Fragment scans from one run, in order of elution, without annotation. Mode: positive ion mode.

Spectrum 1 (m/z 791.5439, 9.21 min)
strong (>30%): 184.0729
medium (5-30%): 185.0757 649.5137 650.5264
weak (<5%): 164.0093 265.2495 339.2865 542.4879 646.4983 651.5245 666.4824 725.5609 788.6223

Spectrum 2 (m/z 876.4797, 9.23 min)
strong (>30%): 808.4869 809.4886
medium (5-30%): 146.9809 184.0759 373.2143 627.5396 751.5286 808.3383 810.5090 810.6001 811.5857
weak (<5%): 107.0855 124.9401 808.2723

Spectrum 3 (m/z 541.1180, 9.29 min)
strong (>30%): 541.1180
weak (<5%): 256.2620 299.0618 301.0594

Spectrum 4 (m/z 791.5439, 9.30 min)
strong (>30%): 184.0725
medium (5-30%): 164.0085 185.0765 542.4838 646.4868 647.4906 649.5164 650.5233 666.4799 725.5532
weak (<5%): 339.2838 543.4943 667.4918 726.5573

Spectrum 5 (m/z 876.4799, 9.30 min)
strong (>30%): 808.4886 809.4934
medium (5-30%): 146.9821 167.9809 434.0773 541.1257 542.1161 552.2470 605.5479 627.5374 751.5122 810.4727 810.5236 810.5872

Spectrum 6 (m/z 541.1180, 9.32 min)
strong (>30%): 541.1175
weak (<5%): 167.0535 256.2576 264.2652 265.2570 299.0596 300.0558 301.0633

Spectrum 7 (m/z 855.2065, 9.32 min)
strong (>30%): 855.2056
weak (<5%): 146.9818 184.0717 299.0626 355.0576 356.0629 357.0590 669.4852 670.4839 784.5038 793.4528 794.4828 852.5507 853.5433

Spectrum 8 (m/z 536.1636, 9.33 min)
strong (>30%): 167.0565 264.2653 299.0610
medium (5-30%): 223.0605 225.0384 239.0955 281.0495 282.2779 283.0458 300.0566 301.0594 344.9758 359.0308 415.0350

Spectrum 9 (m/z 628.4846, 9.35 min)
strong (>30%): 560.4985 561.5026
medium (5-30%): 560.4276 562.4769 562.5159
weak (<5%): 216.9182 226.9516 311.2997 319.2103 560.2456 560.3324 561.3735 563.5132 625.6346

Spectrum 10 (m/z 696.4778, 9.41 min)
strong (>30%): 560.4972 561.5082
medium (5-30%): 560.2611 561.4239 562.5057 693.5270 694.5386
weak (<5%): 158.9649 226.9434 311.2895 357.1375 412.2744 569.3914 693.4380

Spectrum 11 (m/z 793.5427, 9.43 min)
strong (>30%): 184.0714 542.4881 666.4783 667.4843 725.5513
medium (5-30%): 146.9804 185.0766 226.9552 542.4276 543.4813 649.5179 650.5239 668.4908 726.5624

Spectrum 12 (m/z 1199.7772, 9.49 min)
strong (>30%): 1199.7734
medium (5-30%): 725.5562 726.5767 793.5497 794.6356
weak (<5%): 151.1539 181.0941 226.9541 362.9266 498.8863 784.5602 794.5515 808.4973 809.4928

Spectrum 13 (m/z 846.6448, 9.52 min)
strong (>30%): 846.6443
medium (5-30%): 784.4941
weak (<5%): 146.9770 184.0760 463.2165 484.3257 542.5035 597.4664 666.4678 726.5612 780.4875 784.4079 785.4916 786.5164

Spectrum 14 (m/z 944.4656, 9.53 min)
strong (>30%): 808.4902 809.4958
medium (5-30%): 146.9830 184.0765 216.9240 226.9493 627.5162 725.5374 751.4905 808.2910 809.3586 810.4984 810.6038 811.5867

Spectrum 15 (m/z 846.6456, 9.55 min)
strong (>30%): 846.6450
medium (5-30%): 226.9521 784.4828 785.4799
weak (<5%): 146.9848 184.0741 200.9536 216.9215 309.1239 542.4893 778.6266 780.4924 780.5286 844.5211

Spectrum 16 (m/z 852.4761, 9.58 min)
strong (>30%): 784.4953 785.4962
medium (5-30%): 146.9855 167.9756 184.0698 185.9889 528.2425 542.4943 666.4955 669.4862 670.4913 725.5627 786.4948 793.4683

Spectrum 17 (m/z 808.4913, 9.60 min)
strong (>30%): 146.9809 808.4897
medium (5-30%): 167.9790 184.0750 301.2129 373.2056 487.2187 552.2407 605.5478 625.5215 627.5310 628.5391 671.5037 751.5246

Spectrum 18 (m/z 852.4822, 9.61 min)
strong (>30%): 784.4880 785.4913
medium (5-30%): 146.9863 349.2119 463.2250 528.2473 542.4759 666.4858 669.4841 670.4966 725.5659 784.3173 785.4084 786.4957

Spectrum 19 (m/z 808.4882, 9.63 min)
strong (>30%): 146.9824 808.4865
medium (5-30%): 167.9813 184.0707 185.9924 373.2108 487.2247 552.2492 605.5548 625.5094 627.5248 628.5239 751.5376 752.5342

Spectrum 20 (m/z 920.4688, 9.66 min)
strong (>30%): 784.4915 785.4922
medium (5-30%): 167.9811 185.9909 528.2466 666.4856 725.5413 726.5499 786.4888 787.4884 918.1666
weak (<5%): 226.9198 542.4827 543.4976

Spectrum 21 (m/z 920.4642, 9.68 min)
strong (>30%): 784.4919 785.4924
medium (5-30%): 146.9835 167.9707 185.9939 528.2463 666.4885 725.5182 725.5657 784.3009 784.3854 786.4919 917.6155
weak (<5%): 787.5051

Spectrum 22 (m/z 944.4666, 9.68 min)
strong (>30%): 808.4852 809.5056
medium (5-30%): 146.9826 167.9872 226.9507 294.9476 751.5453 808.6323 809.4028 809.6242 810.5003 810.5531 810.5997 811.5753

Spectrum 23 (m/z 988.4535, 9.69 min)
strong (>30%): 784.4916 785.4923
medium (5-30%): 146.9821 158.9645 226.9521 448.9242 542.4818 543.4512 666.4706 725.5464 726.5789 786.4945 808.4820 852.5139

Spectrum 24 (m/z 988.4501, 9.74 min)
strong (>30%): 784.4866 785.4936
medium (5-30%): 226.9497 666.4341 666.4987 725.5209 725.5720 726.5518 727.5679 786.4881 852.4549 853.4982
weak (<5%): 780.5055 784.3198

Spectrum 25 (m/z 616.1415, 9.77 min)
strong (>30%): 616.1403
medium (5-30%): 167.0504 239.0927 240.1024 241.0916 287.0070 301.0591 355.0679 356.0685 357.0659 358.0660 359.0647
weak (<5%): 299.0648 302.0614

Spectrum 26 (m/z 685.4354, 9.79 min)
strong (>30%): 685.4352
weak (<5%): 615.1375

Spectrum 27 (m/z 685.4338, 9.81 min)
strong (>30%): 685.4340

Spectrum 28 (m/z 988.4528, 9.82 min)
strong (>30%): 784.4897 785.4896
medium (5-30%): 158.9671 226.9554 362.9196 404.8903 666.4816 685.4208 725.5556 726.5519 784.3834 785.3755 786.4990 787.5042

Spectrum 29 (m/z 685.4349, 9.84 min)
strong (>30%): 685.4344

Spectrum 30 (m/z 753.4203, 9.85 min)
strong (>30%): 615.4969 616.5001 685.4327 686.4354
medium (5-30%): 184.0676 226.9400 361.2715 386.2809 617.5027 685.3303 686.3193 687.3931 687.4390 711.3848

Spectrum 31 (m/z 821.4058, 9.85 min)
strong (>30%): 685.4366 686.4355
medium (5-30%): 158.9633 226.9531 685.2855 686.3405 687.4396 818.6310
weak (<5%): 146.9819 184.0772 264.2741 685.2456 703.4405 819.6599

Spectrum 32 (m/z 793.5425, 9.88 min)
strong (>30%): 184.0718 542.4827 543.4926 666.4779 667.4748 725.5560 726.5627
medium (5-30%): 146.9742 158.9637 185.0779 226.9486 649.5082 667.4313 726.4805

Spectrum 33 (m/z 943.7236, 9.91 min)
strong (>30%): 808.4985 943.7220
medium (5-30%): 158.9623 216.9113 226.9489 278.1910 552.2374 751.5255 808.3499 809.5148 810.4642 810.5196 810.6021 832.5980

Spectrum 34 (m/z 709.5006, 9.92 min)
strong (>30%): 495.2661 551.3297 641.5198
medium (5-30%): 184.0717 200.9539 495.2137 496.2779 551.2556 552.2936 552.3358 607.3953 608.3975 642.5016 663.4377

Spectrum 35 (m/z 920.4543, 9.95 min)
strong (>30%): 784.4865 785.4847
medium (5-30%): 158.9645 167.9760 200.9538 216.9238 218.9256 226.9472 528.2474 786.4967 848.6553 849.6570 850.6672
weak (<5%): 849.5804

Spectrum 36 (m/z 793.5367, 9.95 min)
strong (>30%): 158.9620 184.0736 542.4852 666.4811 667.4870 725.5553
medium (5-30%): 226.9533 543.4290 543.4888 544.5040 649.5389 666.3813 668.4829 726.5592

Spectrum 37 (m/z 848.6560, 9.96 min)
strong (>30%): 784.4861 848.6592
medium (5-30%): 158.9650 190.0945 200.9547 216.9226 226.9507 784.3641 785.4761 792.5075 846.6740
weak (<5%): 146.9868 167.9845 792.4664

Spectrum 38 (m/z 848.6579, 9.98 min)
strong (>30%): 848.6591
medium (5-30%): 784.4854 785.4811
weak (<5%): 158.9678 185.9888 216.9230 226.9234 226.9479 349.2000 506.2718 528.2471 780.5485 784.3389 792.4804

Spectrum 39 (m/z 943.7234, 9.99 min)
strong (>30%): 808.4851 943.7156
medium (5-30%): 158.9689 216.9259 226.9538 362.9236 751.5285 809.5024 810.4393 810.5178 810.6003 811.5034 822.6458 831.6024

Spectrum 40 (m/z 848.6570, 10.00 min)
strong (>30%): 848.6594
medium (5-30%): 784.4902
weak (<5%): 158.9652 167.9715 216.9256 226.9534 484.3331 528.2554 542.4664 666.4821 725.5414 741.4535 784.3580 785.4940

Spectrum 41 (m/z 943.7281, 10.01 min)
strong (>30%): 808.4908 809.5005 943.7195
medium (5-30%): 216.9232 226.9479 437.2016 686.4272 726.5505 808.5710 810.4940 810.6041 811.5146 822.6217 831.6105

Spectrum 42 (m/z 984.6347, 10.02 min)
strong (>30%): 784.4897 848.6611 849.6705
medium (5-30%): 226.9471 784.4034 785.4637 785.5037 848.4765 849.5680 850.6613
weak (<5%): 158.9595 362.9140 666.5236 725.5692

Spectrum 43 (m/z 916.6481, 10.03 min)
strong (>30%): 784.4836 848.6644 849.6642
medium (5-30%): 158.9666 226.9579 785.4996 850.6615 870.6155
weak (<5%): 463.2295 784.3420 848.4207 850.5342 851.6251 851.6755

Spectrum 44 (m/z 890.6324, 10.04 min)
strong (>30%): 822.6423 823.6505
medium (5-30%): 158.9605 226.9503 824.6460
weak (<5%): 146.9829 571.0342 824.5627 825.6524 844.6099 887.7267

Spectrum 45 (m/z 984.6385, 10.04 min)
strong (>30%): 784.4902 848.6653 849.6699
medium (5-30%): 226.9511 725.5466 785.4899 848.5444 849.4720 850.6777
weak (<5%): 404.9008 784.2757 848.4644 851.6854 853.4924

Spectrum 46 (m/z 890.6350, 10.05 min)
strong (>30%): 822.6421 823.6484
medium (5-30%): 226.9544 823.5342 824.6440 825.6643
weak (<5%): 158.9642 822.3712 822.4517 844.6238 845.6425

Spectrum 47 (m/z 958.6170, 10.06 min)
strong (>30%): 822.6468 823.6473
medium (5-30%): 158.9665 226.9525 824.6521 955.7656 956.7307
weak (<5%): 305.9933 437.1905 822.4043 824.4632 824.5077 825.5826 825.6572

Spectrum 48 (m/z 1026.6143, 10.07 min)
strong (>30%): 822.6448 823.6486
medium (5-30%): 158.9661 226.9536 437.1992 822.4964 823.5347 824.6407 824.6926 825.6483 844.6284 845.4986 845.6221
weak (<5%): 725.5378

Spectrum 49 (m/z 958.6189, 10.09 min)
strong (>30%): 822.6387 823.6507
medium (5-30%): 226.9487 822.5384 823.5414 824.6572
weak (<5%): 437.2046 784.4781 784.5225 822.4182 822.4833 825.6411 844.6291 956.7701

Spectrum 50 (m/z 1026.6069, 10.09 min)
strong (>30%): 822.6451 823.6449
medium (5-30%): 226.9487 822.4954 823.5171 823.5785 824.6478 844.6011 845.6559
weak (<5%): 158.9455 365.1411 453.1820 824.5044 825.6503

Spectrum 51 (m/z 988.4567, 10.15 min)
strong (>30%): 784.4882 848.6492 849.6667
medium (5-30%): 226.9578 430.9006 725.5414 726.5621 785.4253 785.4743 786.5084 822.6672 850.6681 854.6858 984.6577

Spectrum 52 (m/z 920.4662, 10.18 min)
strong (>30%): 784.4883 785.4872 848.6655 849.6522
medium (5-30%): 167.9811 226.9559 528.2386 666.4572 725.5161 725.5719 784.3826 786.4751 850.6611 851.6979

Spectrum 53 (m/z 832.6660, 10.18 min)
strong (>30%): 832.6625
medium (5-30%): 146.9798 158.9661 184.0755 200.9578 216.9214 226.9503 352.8835 719.4786
weak (<5%): 167.9776 264.2514 354.8983 420.8411 768.4412

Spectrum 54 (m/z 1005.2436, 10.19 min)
strong (>30%): 1003.2426 1005.2462
medium (5-30%): 226.9512 808.4984 1002.9647 1003.0659
weak (<5%): 158.9640 226.9172 355.0797 429.0814 725.5719 784.3718 784.4942 811.6113

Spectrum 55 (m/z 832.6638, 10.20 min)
strong (>30%): 832.6712
medium (5-30%): 146.9760 184.0704 216.9234 226.9495 362.9220
weak (<5%): 158.9625 200.9523 301.1513 374.2137 653.5533 777.5470 810.6048 830.5249

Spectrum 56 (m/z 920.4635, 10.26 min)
strong (>30%): 784.4887 785.4859
medium (5-30%): 158.9674 226.9528 463.2217 542.4774 725.5582 784.3766 785.3546 786.4945 848.6524 849.6555 850.6624 854.6545

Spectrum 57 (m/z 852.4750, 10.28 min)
strong (>30%): 784.4839 785.4823
medium (5-30%): 167.9794 185.9900 226.9538 528.2389 617.5098 669.4813 784.4037 786.4833 848.6660 849.5695 849.6594 850.6721

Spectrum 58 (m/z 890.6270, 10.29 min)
strong (>30%): 158.9631 226.9480 822.6371 823.6448
medium (5-30%): 227.9528 228.9567 294.9407 822.5640 824.6423
weak (<5%): 164.9242 618.5040 822.4872 824.5238 824.5801

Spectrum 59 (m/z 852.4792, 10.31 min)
strong (>30%): 784.4908 785.4926
medium (5-30%): 146.9844 216.9202 226.9544 349.2010 480.2520 528.2505 617.5109 785.3755 848.6609 849.6727 850.6281 850.6786

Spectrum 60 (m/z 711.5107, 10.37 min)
strong (>30%): 643.5258 644.5212
medium (5-30%): 200.9461 226.9528 329.2362 645.5476
weak (<5%): 200.9179 226.9328 440.1961 571.3948 645.4716 645.5062

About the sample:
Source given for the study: animalia
MS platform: maXis
Preparation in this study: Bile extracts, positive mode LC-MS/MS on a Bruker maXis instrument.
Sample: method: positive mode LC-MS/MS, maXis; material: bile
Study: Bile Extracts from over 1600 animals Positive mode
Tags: Bile Acids, Animals, Bile Salts
